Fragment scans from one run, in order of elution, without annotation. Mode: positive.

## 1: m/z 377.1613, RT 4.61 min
105.034 22
145.070 7
160.992 8
179.001 18
191.059 12
197.011 43
197.082 23
206.088 11
209.069 12
215.022 69
216.026 5
255.054 6
258.101 100
259.102 6
277.073 8
295.085 45
296.088 5
313.095 31

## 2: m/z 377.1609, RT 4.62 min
105.034 24
145.067 6
160.990 12
179.001 26
191.060 10
197.012 44
197.083 21
206.087 11
209.069 11
215.022 71
216.024 4
237.043 5
258.101 100
259.103 5
277.075 7
295.085 41
296.088 5
313.095 29

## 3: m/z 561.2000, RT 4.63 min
160.991 7
179.001 9
197.013 21
215.023 31
261.108 14
262.109 5
277.076 6
295.084 43
296.089 5
313.095 51
314.103 7
321.167 4
323.080 100
324.083 13
341.090 72
342.094 8
399.117 4
515.196 5

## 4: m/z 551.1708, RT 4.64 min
160.991 6
179.002 17
197.012 24
215.023 45
244.082 4
255.057 9
261.111 7
277.073 9
295.085 71
296.093 9
313.057 15
313.096 85
314.102 10
331.062 100
332.065 8
333.059 24
417.126 6
515.205 9

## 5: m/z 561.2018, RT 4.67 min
179.002 8
197.012 17
215.022 38
237.046 5
255.053 5
261.110 25
277.079 5
295.086 28
296.089 12
313.095 45
314.099 8
321.162 8
323.079 100
324.085 19
341.091 82
342.090 9
353.233 8
515.194 5

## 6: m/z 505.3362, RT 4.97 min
233.078 11
293.173 4
503.293 6
505.336 100

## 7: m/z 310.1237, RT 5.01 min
71.012 7
86.991 4
100.023 10
105.037 4
107.088 4
116.017 26
117.021 4
118.011 3
118.033 22
120.029 2
151.111 2
165.090 3
166.956 100
167.958 3
168.954 5
184.967 6
205.121 2
215.021 2

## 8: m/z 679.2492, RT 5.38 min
291.117 2
337.103 50
338.113 7
365.059 4
365.136 100
366.141 19
367.147 4
409.160 11
410.163 2
433.215 2
471.131 3

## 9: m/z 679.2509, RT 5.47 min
335.093 4
335.218 2
337.105 53
338.109 8
365.137 100
366.141 17
367.143 4
385.191 3
676.301 2

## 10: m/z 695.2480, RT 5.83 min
337.107 25
338.108 4
369.197 4
381.132 100
382.136 25
383.138 4
693.431 3

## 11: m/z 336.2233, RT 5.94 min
105.035 89
149.046 58
215.020 100
294.236 73

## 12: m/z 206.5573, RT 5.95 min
77.041 19
95.050 13
105.036 100
106.047 9
117.002 15
150.983 9
160.991 25
179.002 72
197.013 98

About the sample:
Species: Homo sapiens
Instrument: maXis
Preparation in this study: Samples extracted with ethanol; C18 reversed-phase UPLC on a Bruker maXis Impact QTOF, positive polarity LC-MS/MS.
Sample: method: C18 RP-UPLC maXis Impact positive mode; clinical group: healthy late preterm infant; material: skin swab
